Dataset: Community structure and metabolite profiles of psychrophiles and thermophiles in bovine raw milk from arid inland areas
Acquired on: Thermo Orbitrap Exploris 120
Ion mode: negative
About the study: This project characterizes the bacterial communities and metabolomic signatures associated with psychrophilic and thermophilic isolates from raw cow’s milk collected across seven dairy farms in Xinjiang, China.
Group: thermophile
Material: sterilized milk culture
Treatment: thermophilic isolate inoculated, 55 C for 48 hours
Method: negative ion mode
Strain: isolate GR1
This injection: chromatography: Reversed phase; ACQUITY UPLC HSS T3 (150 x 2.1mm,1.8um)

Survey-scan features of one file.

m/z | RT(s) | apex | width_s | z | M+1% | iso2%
313.9317 | 50 | 2.2e4 | 1 | - | - | -
316.0890 | 50 | 2.2e4 | 2 | - | - | -
415.1100 | 50 | 1.9e4 | 1 | - | - | -
140.0357 | 50 | 1.9e4 | 2 | - | - | -
371.1204 | 50 | 1.3e4 | 1 | - | - | -
105.0197 | 50 | 1.3e4 | 4 | - | - | -
352.1367 | 50 | 1.3e4 | 1 | - | - | -
523.0908 | 50 | 1.1e5 | 2 | - | - | -
256.0595 | 50 | 1.1e5 | 2 | - | - | -
394.1362 | 50 | 8.5e4 | 1 | - | - | -
477.0853 | 50 | 4.2e4 | 1 | - | - | -
440.1418 | 50 | 2.9e4 | 1 | - | - | -
401.1308 | 50 | 2.8e4 | 4 | - | - | -
228.0553 | 50 | 2.7e4 | 2 | - | - | -
344.0839 | 50 | 2.4e4 | 1 | - | - | -
513.0615 | 50 | 1.8e4 | 1 | - | - | -
173.0557 | 50 | 1.7e4 | 1 | - | - | -
155.0102 | 50 | 1.6e4 | 1 | - | - | -
561.0680 | 50 | 1.5e4 | 2 | - | - | -
190.9658 | 50 | 9.2e4 | 2 | - | - | -
172.9584 | 50 | 9.0e4 | 2 | - | - | -
117.9290 | 50 | 5.4e4 | 4 | - | - | -
258.0238 | 50 | 4.9e4 | 2 | - | - | -
258.0568 | 50 | 3.6e4 | 2 | - | - | -
613.0605 | 50 | 3.3e4 | 1 | - | - | -
591.0789 | 50 | 2.9e4 | 1 | - | - | -
545.0732 | 50 | 2.7e4 | 2 | - | - | -
114.9344 | 50 | 2.1e4 | 6 | - | - | -
218.9639 | 50 | 2.0e4 | 2 | - | - | -
220.0831 | 50 | 1.4e4 | 2 | - | - | -
386.0945 | 50 | 1.2e4 | 2 | - | - | -
195.9062 | 51 | 2.0e5 | 3 | - | - | -
272.8839 | 51 | 1.6e5 | 2 | - | - | -
146.9663 | 51 | 1.6e5 | 2 | - | - | -
196.9038 | 51 | 5.7e4 | 3 | - | - | -
196.9108 | 51 | 5.0e4 | 2 | - | - | -
273.8836 | 51 | 3.8e4 | 2 | - | - | -
129.9761 | 51 | 2.9e4 | 2 | - | - | -
102.9572 | 51 | 1.9e4 | 4 | - | - | -
154.9477 | 51 | 1.4e4 | 2 | - | - | -
629.0555 | 51 | 1.4e4 | 1 | - | - | -
208.9219 | 51 | 3.2e4 | 1 | - | - | -
226.0398 | 51 | 2.6e4 | 3 | - | - | -
171.9815 | 52 | 1.7e5 | 2 | - | - | -
170.9851 | 52 | 4.4e4 | 3 | - | - | -
283.0390 | 52 | 1.2e4 | 4 | - | - | -
186.0775 | 52 | 1.7e4 | 3 | - | - | -
343.1041 | 52 | 1.5e4 | 3 | - | - | -
113.9892 | 52 | 4.8e4 | 2 | - | - | -
128.9917 | 52 | 4.1e4 | 2 | - | - | -
219.0760 | 52 | 4.0e4 | 1 | - | - | -
192.0412 | 52 | 2.4e4 | 1 | - | - | -
674.8350 | 52 | 2.2e4 | 9 | - | - | -
248.1039 | 53 | 2.2e5 | 2 | - | - | -
247.1076 | 53 | 1.0e5 | 2 | - | - | -
220.0724 | 53 | 8.4e4 | 1 | - | - | -
154.9913 | 53 | 5.9e4 | 2 | - | - | -
137.0360 | 53 | 4.1e4 | 3 | - | - | -
219.0518 | 53 | 2.2e4 | 3 | - | - | -
270.0574 | 53 | 2.0e4 | 2 | - | - | -
275.0784 | 53 | 2.0e4 | 1 | - | - | -
532.9057 | 53 | 1.6e4 | 1 | - | - | -
127.9953 | 53 | 1.3e4 | 1 | - | - | -
952.7356 | 53 | 1.2e4 | 7 | - | - | -
211.9741 | 53 | 2.3e5 | 2 | - | - | -
292.0393 | 53 | 3.6e4 | 2 | - | - | -
466.0291 | 53 | 2.9e4 | 2 | 2 | 66 | -
130.9989 | 53 | 2.6e4 | 2 | - | - | -
153.9949 | 53 | 1.8e4 | 2 | - | - | -
186.1140 | 53 | 1.5e4 | 3 | - | - | -
914.7591 | 53 | 1.4e4 | 8 | - | - | -
164.0721 | 53 | 1.3e4 | 12 | - | - | -
246.1107 | 53 | 1.2e4 | 1 | - | - | -
770.8187 | 53 | 3.3e4 | 8 | - | - | -
210.9777 | 53 | 2.3e4 | 2 | - | - | -
606.8480 | 53 | 2.1e4 | 9 | - | - | -
479.8789 | 53 | 2.0e4 | 8 | - | - | -
190.9555 | 53 | 1.7e4 | 10 | - | - | -
840.8210 | 53 | 1.4e4 | 7 | - | - | -
101.0248 | 53 | 1.1e5 | 11 | - | - | -
566.8552 | 53 | 4.5e4 | 9 | - | - | -
626.8766 | 53 | 4.3e4 | 9 | - | - | -
547.8667 | 53 | 2.8e4 | 7 | - | - | -
126.9963 | 53 | 1.9e4 | 3 | - | - | -
475.8954 | 53 | 1.4e4 | 5 | - | - | -
703.8375 | 53 | 1.4e4 | 5 | - | - | -
300.1823 | 53 | 1.3e4 | 3 | - | - | -
316.9487 | 54 | 1.6e5 | 7 | 1 | 8 | -
354.9254 | 54 | 1.4e5 | 13 | - | - | -
490.9009 | 54 | 1.4e5 | 11 | - | - | -
598.8815 | 54 | 4.5e4 | 10 | - | - | -
144.9238 | 54 | 4.1e4 | 4 | - | - | -
636.8582 | 54 | 3.4e4 | 9 | - | - | -
704.8459 | 54 | 2.7e4 | 9 | - | - | -
600.8494 | 54 | 2.6e4 | 5 | - | - | -
532.8614 | 54 | 2.5e4 | 8 | - | - | -
800.8285 | 54 | 2.2e4 | 8 | - | - | -
683.8423 | 54 | 1.9e4 | 2 | - | - | -
101.9341 | 54 | 1.8e4 | 4 | - | - | -
669.8444 | 54 | 1.7e4 | 5 | - | - | -
846.7717 | 54 | 1.6e4 | 8 | - | - | -
287.0892 | 54 | 1.4e4 | 5 | - | - | -
166.0514 | 54 | 1.4e4 | 4 | - | - | -
734.8563 | 54 | 1.3e4 | 6 | - | - | -
884.7477 | 54 | 1.2e4 | 5 | - | - | -
180.9735 | 54 | 1.7e5 | 5 | - | - | -
100.9340 | 54 | 1.5e5 | 3 | - | - | -
356.9412 | 54 | 1.0e5 | 11 | - | - | -
286.9380 | 54 | 1.0e5 | 14 | - | - | -
558.8888 | 54 | 9.6e4 | 10 | 1 | 10 | -
424.9291 | 54 | 8.4e4 | 9 | - | - | -
634.8428 | 54 | 4.7e4 | 9 | - | - | -
452.9239 | 54 | 4.7e4 | 10 | - | - | -
568.8708 | 54 | 3.9e4 | 11 | - | - | -
732.8418 | 54 | 3.1e4 | 9 | - | - | -
740.8073 | 54 | 3.0e4 | 8 | 1 | 32 | -
548.8747 | 54 | 2.7e4 | 6 | - | - | -
742.8232 | 54 | 2.2e4 | 9 | - | - | -
601.8567 | 54 | 2.2e4 | 6 | - | - | -
620.8448 | 54 | 2.1e4 | 5 | - | - | -
585.8426 | 54 | 2.0e4 | 5 | - | - | -
495.8917 | 54 | 2.0e4 | 4 | - | - | -
138.0563 | 54 | 1.8e4 | 3 | - | - | -
848.7876 | 54 | 1.6e4 | 7 | - | - | -
115.9211 | 54 | 1.4e4 | 3 | - | - | -
164.0357 | 54 | 1.3e4 | 6 | - | - | -
288.9537 | 54 | 1.3e5 | 10 | 1 | 7 | -
422.9132 | 54 | 1.3e5 | 13 | 1 | 9 | -
218.9504 | 54 | 7.5e4 | 12 | - | - | -
220.9661 | 54 | 6.6e4 | 6 | - | - | -
702.8309 | 54 | 3.9e4 | 9 | - | - | -
666.8688 | 54 | 2.6e4 | 8 | - | - | -
130.9446 | 54 | 2.3e4 | 3 | - | - | -
694.8646 | 54 | 2.1e4 | 9 | - | - | -
838.8060 | 54 | 2.0e4 | 7 | - | - | -
494.8841 | 54 | 1.9e4 | 8 | - | - | -
654.8392 | 54 | 1.9e4 | 4 | - | - | -
630.8607 | 54 | 1.4e4 | 7 | - | - | -
462.9060 | 55 | 9.3e4 | 12 | - | - | -
530.8938 | 55 | 8.3e4 | 10 | - | - | -
384.9362 | 55 | 8.1e4 | 9 | - | - | -
596.8662 | 55 | 6.9e4 | 9 | 1 | 27 | -
152.9785 | 55 | 5.4e4 | 5 | - | - | -
664.8544 | 55 | 4.2e4 | 9 | 1 | 18 | -
492.9176 | 55 | 4.1e4 | 10 | - | - | -
514.8797 | 55 | 2.7e4 | 5 | - | - | -
586.8514 | 55 | 2.4e4 | 5 | - | - | -
581.8609 | 55 | 2.4e4 | 8 | - | - | -
778.7829 | 55 | 2.1e4 | 6 | - | - | -
562.8722 | 55 | 2.0e4 | 7 | - | - | -
509.8894 | 55 | 2.0e4 | 6 | - | - | -
543.8837 | 55 | 1.7e4 | 5 | - | - | -
577.8775 | 55 | 1.6e4 | 7 | - | - | -
687.8245 | 55 | 1.4e4 | 5 | - | - | -
706.8138 | 55 | 1.4e4 | 8 | - | - | -
480.8878 | 55 | 1.3e4 | 4 | - | - | -
759.7956 | 55 | 1.2e4 | 4 | - | - | -
528.8781 | 55 | 7.7e4 | 11 | - | - | -
604.8307 | 55 | 2.2e4 | 9 | - | - | -
552.8559 | 55 | 2.1e4 | 6 | - | - | -
810.8109 | 55 | 2.1e4 | 8 | - | - | -
563.8794 | 55 | 2.1e4 | 6 | - | - | -
619.8362 | 55 | 2.0e4 | 7 | - | - | -
772.8336 | 55 | 2.0e4 | 8 | - | - | -
653.8307 | 55 | 2.0e4 | 6 | - | - | -
615.8546 | 55 | 1.8e4 | 7 | - | - | -
649.8488 | 55 | 1.8e4 | 6 | - | - | -
571.8450 | 55 | 1.5e4 | 8 | - | - | -
638.8253 | 55 | 1.5e4 | 9 | - | - | -
650.8560 | 55 | 1.3e4 | 6 | - | - | -
808.7958 | 55 | 2.5e4 | 8 | 1 | 29 | -
513.8727 | 55 | 2.3e4 | 8 | - | - | -
635.8499 | 55 | 2.0e4 | 6 | - | - | -
780.8007 | 55 | 1.9e4 | 8 | - | - | -
616.8611 | 55 | 1.7e4 | 7 | - | - | -
241.0837 | 55 | 1.7e4 | 5 | - | - | -
818.7741 | 55 | 1.4e4 | 5 | - | - | -
668.8373 | 55 | 1.4e4 | 6 | - | - | -
546.8687 | 55 | 1.4e4 | 10 | - | - | -
721.8192 | 55 | 1.3e4 | 6 | - | - | -
627.8251 | 55 | 1.3e4 | 6 | - | - | -
520.9116 | 56 | 3.3e4 | 9 | - | - | -
672.8187 | 56 | 2.7e4 | 6 | 1 | 60 | -
567.8626 | 56 | 2.7e4 | 7 | - | - | -
258.9430 | 56 | 2.6e4 | 13 | - | - | -
499.8751 | 56 | 2.1e4 | 6 | - | - | -
582.8675 | 56 | 1.9e4 | 7 | - | - | -
112.9819 | 56 | 1.6e4 | 3 | - | - | -
710.7948 | 56 | 1.3e4 | 5 | 1 | 70 | -
868.8155 | 56 | 1.2e4 | 8 | - | - | -
128.9600 | 56 | 3.2e4 | 7 | - | - | -
533.8688 | 56 | 2.1e4 | 6 | - | - | -
551.8493 | 56 | 1.6e4 | 6 | - | - | -
611.8712 | 56 | 1.6e4 | 3 | - | - | -
639.8323 | 56 | 1.5e4 | 8 | - | - | -
518.8640 | 56 | 1.5e4 | 7 | - | - | -
876.7825 | 56 | 1.5e4 | 8 | - | - | -
529.8848 | 56 | 2.2e4 | 7 | - | - | -
605.8387 | 56 | 1.8e4 | 7 | - | - | -
491.9045 | 56 | 1.4e4 | 8 | - | - | -
465.8813 | 56 | 1.3e4 | 7 | - | - | -
628.8312 | 56 | 1.2e4 | 7 | - | - | -
498.8674 | 57 | 2.6e4 | 9 | - | - | -
506.8751 | 57 | 2.1e4 | 10 | - | - | -
432.8952 | 57 | 2.1e4 | 11 | - | - | -
517.8557 | 57 | 1.2e4 | 6 | - | - | -
394.9182 | 57 | 9.4e4 | 12 | - | - | -
438.8872 | 57 | 1.9e4 | 11 | - | - | -
478.8803 | 57 | 1.6e4 | 9 | - | - | -
128.9809 | 57 | 1.5e4 | 7 | - | - | -
460.8903 | 58 | 6.0e4 | 12 | - | - | -
392.9025 | 58 | 4.6e4 | 13 | - | - | -
537.8518 | 58 | 1.4e4 | 5 | - | - | -
326.9308 | 58 | 6.2e4 | 13 | - | - | -
500.8830 | 58 | 3.5e4 | 11 | - | - | -
544.8531 | 59 | 1.7e4 | 9 | - | - | -
410.8922 | 59 | 1.5e4 | 10 | - | - | -
370.8995 | 60 | 1.4e4 | 11 | - | - | -
324.9150 | 61 | 2.4e4 | 11 | - | - | -
146.9663 | 62 | 2.2e4 | 10 | - | - | -
552.8726 | 63 | 2.3e4 | 8 | - | - | -
468.9068 | 63 | 2.3e4 | 8 | - | - | -
416.8964 | 63 | 2.1e4 | 14 | - | - | -
272.8910 | 63 | 1.4e4 | 2 | - | - | -
101.0248 | 64 | 9.3e4 | 2 | - | - | -
232.9253 | 64 | 4.7e4 | 27 | - | - | -
484.8843 | 64 | 2.6e4 | 8 | - | - | -
278.9313 | 64 | 1.7e4 | 9 | - | - | -
154.9478 | 64 | 4.0e4 | 55 | - | - | -
258.0239 | 64 | 2.5e4 | 7 | - | - | -
604.8820 | 64 | 1.5e4 | 8 | - | - | -
620.8593 | 64 | 1.5e4 | 6 | - | - | -
273.8837 | 65 | 1.5e5 | 85 | - | - | -
194.9107 | 65 | 6.0e4 | 2 | - | - | -
536.8946 | 65 | 2.1e4 | 9 | 1 | 23 | -
101.0248 | 65 | 1.0e5 | 2 | - | - | -
378.9192 | 65 | 3.5e4 | 16 | - | - | -
430.9293 | 65 | 1.8e4 | 13 | - | - | -
218.9639 | 65 | 6.9e4 | 55 | - | - | -
446.9072 | 65 | 2.4e4 | 14 | - | - | -
396.8922 | 65 | 1.2e4 | 6 | - | - | -
117.9290 | 66 | 1.1e5 | 2 | - | - | -
241.0335 | 66 | 3.2e4 | 23 | - | - | -
173.9579 | 66 | 3.4e4 | 41 | - | - | -
112.0044 | 66 | 2.0e4 | 4 | - | - | -
130.0594 | 66 | 1.2e4 | 26 | - | - | -
310.9319 | 66 | 3.3e4 | 25 | - | - | -
117.9290 | 67 | 1.1e5 | 2 | - | - | -
132.9239 | 67 | 2.0e4 | 6 | - | - | -
151.0266 | 67 | 1.3e4 | 2 | - | - | -
137.0360 | 67 | 2.8e4 | 2 | - | - | -
226.0398 | 67 | 2.5e4 | 2 | - | - | -
181.0148 | 67 | 1.5e4 | 44 | - | - | -
147.0667 | 67 | 1.3e4 | 8 | - | - | -
198.9547 | 67 | 1.3e4 | 3 | - | - | -
125.0248 | 68 | 3.9e4 | 4 | - | - | -
186.0776 | 68 | 2.8e4 | 3 | - | - | -
218.1041 | 68 | 1.7e4 | 2 | - | - | -
232.0833 | 68 | 1.6e4 | 3 | - | - | -
201.0773 | 68 | 1.5e4 | 3 | - | - | -
138.0201 | 68 | 1.4e4 | 6 | - | - | -
155.0466 | 68 | 1.3e4 | 8 | - | - | -
255.0628 | 68 | 1.2e4 | 2 | - | - | -
463.1947 | 68 | 1.2e4 | 2 | - | - | -
167.9943 | 68 | 1.2e4 | 3 | - | - | -
187.0617 | 68 | 1.2e5 | 47 | 1 | 10 | -
300.9998 | 68 | 6.7e4 | 3 | 1 | 14 | -
127.0153 | 68 | 6.5e4 | 2 | - | - | -
134.0476 | 68 | 5.8e4 | 3 | - | - | -
186.1141 | 68 | 5.7e4 | 3 | 1 | 11 | -
129.0197 | 68 | 3.6e4 | 18 | - | - | -
312.0959 | 68 | 2.4e4 | 3 | - | - | -
130.9989 | 68 | 2.4e4 | 2 | - | - | -
183.0303 | 68 | 2.3e4 | 4 | - | - | -
243.0629 | 68 | 2.1e4 | 2 | - | - | -
180.0163 | 68 | 2.1e4 | 2 | - | - | -
325.1182 | 68 | 1.7e4 | 2 | - | - | -
171.0667 | 68 | 1.7e4 | 6 | - | - | -
352.1369 | 68 | 1.6e4 | 2 | - | - | -
208.9219 | 68 | 1.6e4 | 3 | - | - | -
209.0460 | 68 | 1.5e4 | 2 | - | - | -
182.0099 | 68 | 1.4e4 | 3 | - | - | -
161.0823 | 68 | 1.4e4 | 3 | - | - | -
257.0344 | 68 | 1.3e4 | 2 | - | - | -
273.0654 | 68 | 1.3e4 | 2 | - | - | -
266.0902 | 68 | 1.2e4 | 3 | - | - | -
129.0561 | 68 | 1.6e5 | 13 | - | - | -
300.1825 | 68 | 5.8e4 | 3 | - | - | -
198.0048 | 68 | 4.7e4 | 2 | - | - | -
252.0633 | 68 | 4.7e4 | 2 | - | - | -
118.9272 | 68 | 2.9e4 | 13 | - | - | -
113.0248 | 68 | 2.7e4 | 32 | - | - | -
201.1136 | 68 | 2.1e4 | 4 | - | - | -
131.0717 | 68 | 1.7e4 | 3 | - | - | -
400.1079 | 68 | 1.4e4 | 2 | - | - | -
194.0464 | 68 | 1.4e4 | 3 | - | - | -
172.0985 | 68 | 1.3e4 | 9 | - | - | -
215.0931 | 68 | 1.3e4 | 2 | - | - | -
203.0930 | 68 | 1.2e4 | 3 | - | - | -
257.0784 | 68 | 1.2e4 | 3 | - | - | -
212.0063 | 69 | 2.2e4 | 2 | - | - | -
111.0455 | 69 | 2.0e4 | 48 | - | - | -
152.0357 | 69 | 1.4e4 | 4 | - | - | -
199.0980 | 69 | 1.3e4 | 9 | - | - | -
241.0837 | 69 | 1.9e4 | 3 | - | - | -
182.0463 | 69 | 1.1e5 | 4 | 1 | 11 | -
126.0312 | 69 | 1.3e4 | 5 | - | - | -
206.0134 | 70 | 1.2e5 | 3 | 1 | 8 | -
101.0248 | 70 | 1.0e5 | 6 | - | - | -
114.9344 | 70 | 6.7e4 | 14 | - | - | -
287.0893 | 70 | 1.8e4 | 4 | - | - | -
405.0037 | 70 | 1.4e4 | 15 | - | - | -
159.9714 | 70 | 1.4e4 | 3 | - | - | -
125.0360 | 70 | 1.2e4 | 12 | - | - | -
180.0343 | 70 | 2.4e4 | 2 | - | - | -
117.9290 | 70 | 1.4e5 | 2 | - | - | -
337.0164 | 70 | 2.1e4 | 22 | - | - | -
225.0175 | 71 | 5.2e4 | 3 | - | - | -
362.9418 | 71 | 3.3e4 | 18 | - | - | -
350.9241 | 71 | 1.6e4 | 15 | - | - | -
530.8768 | 71 | 1.5e4 | 11 | - | - | -
358.9981 | 71 | 1.3e4 | 14 | - | - | -
294.9542 | 71 | 2.6e4 | 24 | - | - | -
313.9317 | 71 | 2.0e4 | 41 | - | - | -
199.0074 | 72 | 2.7e4 | 2 | - | - | -
134.8950 | 72 | 9.6e4 | 25 | - | - | -
133.0146 | 72 | 1.4e4 | 36 | - | - | -
111.0204 | 72 | 6.1e4 | 5 | - | - | -
112.9860 | 73 | 2.2e5 | 2 | - | - | -
101.0248 | 74 | 1.0e5 | 7 | - | - | -
466.9745 | 74 | 1.4e4 | 17 | - | - | -
242.9441 | 75 | 4.5e4 | 39 | - | - | -
462.8891 | 75 | 1.3e4 | 18 | - | - | -
450.9969 | 75 | 1.3e4 | 22 | - | - | -
424.9122 | 76 | 1.8e4 | 26 | - | - | -
126.0312 | 76 | 1.2e4 | 8 | - | - | -
226.9665 | 76 | 3.9e4 | 30 | - | - | -
300.0917 | 76 | 1.6e4 | 5 | - | - | -
111.0204 | 77 | 5.8e4 | 2 | - | - | -
173.0361 | 77 | 1.3e4 | 8 | - | - | -
129.0561 | 78 | 1.4e5 | 22 | - | - | -
200.9868 | 79 | 2.2e4 | 10 | - | - | -
112.9860 | 79 | 1.8e5 | 4 | - | - | -
101.0248 | 79 | 1.1e5 | 4 | - | - | -
204.1247 | 80 | 2.0e4 | 3 | - | - | -
143.9160 | 80 | 7.9e4 | 17 | - | - | -
440.8899 | 80 | 1.4e4 | 12 | - | - | -
128.0357 | 80 | 4.7e4 | 105 | - | - | -
112.9860 | 81 | 1.5e5 | 3 | 1 | 3 | -
292.8922 | 81 | 1.2e4 | 24 | - | - | -
114.9344 | 82 | 7.9e4 | 10 | - | - | -
125.0248 | 82 | 1.6e4 | 3 | - | - | -
352.8584 | 82 | 1.6e4 | 23 | - | - | -
117.9292 | 82 | 1.5e5 | 4 | - | - | -
392.8836 | 82 | 1.3e4 | 18 | - | - | -
126.0312 | 82 | 1.2e4 | 3 | - | - | -
424.9891 | 83 | 2.0e4 | 33 | - | - | -
315.8493 | 83 | 1.7e4 | 59 | - | - | -
383.0092 | 83 | 1.6e4 | 27 | - | - | -
350.8612 | 83 | 1.1e5 | 57 | - | - | -
134.8950 | 83 | 8.6e4 | 4 | - | - | -
269.0286 | 84 | 3.4e4 | 37 | - | - | -
351.8601 | 84 | 2.9e4 | 28 | - | - | -
209.0824 | 84 | 1.4e4 | 10 | - | - | -
235.9541 | 85 | 3.6e4 | 45 | - | - | -
151.0405 | 85 | 2.2e4 | 5 | - | - | -
192.0600 | 85 | 2.3e4 | 55 | 1 | 17 | -
101.0248 | 85 | 1.0e5 | 4 | - | - | -
111.0204 | 85 | 6.0e4 | 9 | - | - | -
286.9127 | 85 | 3.0e4 | 43 | - | - | -
117.9294 | 86 | 1.5e5 | 2 | - | - | -
428.8389 | 86 | 1.7e4 | 30 | - | - | -
173.0362 | 86 | 1.4e4 | 7 | - | - | -
316.8483 | 86 | 2.4e4 | 51 | - | - | -
117.9290 | 86 | 1.7e5 | 5 | - | - | -
114.9344 | 86 | 8.0e4 | 10 | - | - | -
194.9181 | 86 | 3.6e4 | 100 | - | - | -
318.8490 | 86 | 2.9e4 | 64 | - | - | -
288.9097 | 86 | 1.4e4 | 37 | - | - | -
368.8719 | 87 | 2.7e4 | 36 | - | - | -
101.0248 | 87 | 9.8e4 | 2 | - | - | -
134.8950 | 88 | 9.0e4 | 2 | - | - | -
312.8503 | 88 | 1.9e4 | 30 | - | - | -
111.0204 | 89 | 6.3e4 | 4 | - | - | -
270.8895 | 89 | 4.3e4 | 66 | - | - | -
117.9290 | 89 | 1.7e5 | 6 | - | - | -
112.9860 | 89 | 1.1e5 | 5 | - | - | -
101.0247 | 89 | 9.8e4 | 3 | - | - | -
176.8952 | 89 | 3.0e4 | 74 | - | - | -
194.8912 | 89 | 1.4e4 | 6 | - | - | -
274.8814 | 90 | 7.0e4 | 86 | - | - | -
126.0313 | 90 | 1.3e4 | 19 | - | - | -
196.9105 | 90 | 7.0e4 | 92 | - | - | -
242.8736 | 90 | 6.3e4 | 109 | - | - | -
398.9867 | 90 | 2.1e4 | 32 | - | - | -
234.8728 | 91 | 9.1e4 | 112 | - | - | -
194.9215 | 91 | 1.4e4 | 50 | - | - | -
173.0362 | 91 | 1.4e4 | 5 | - | - | -
197.9035 | 91 | 2.7e4 | 71 | 1 | 15 | -
337.7973 | 91 | 2.4e4 | 27 | - | - | -
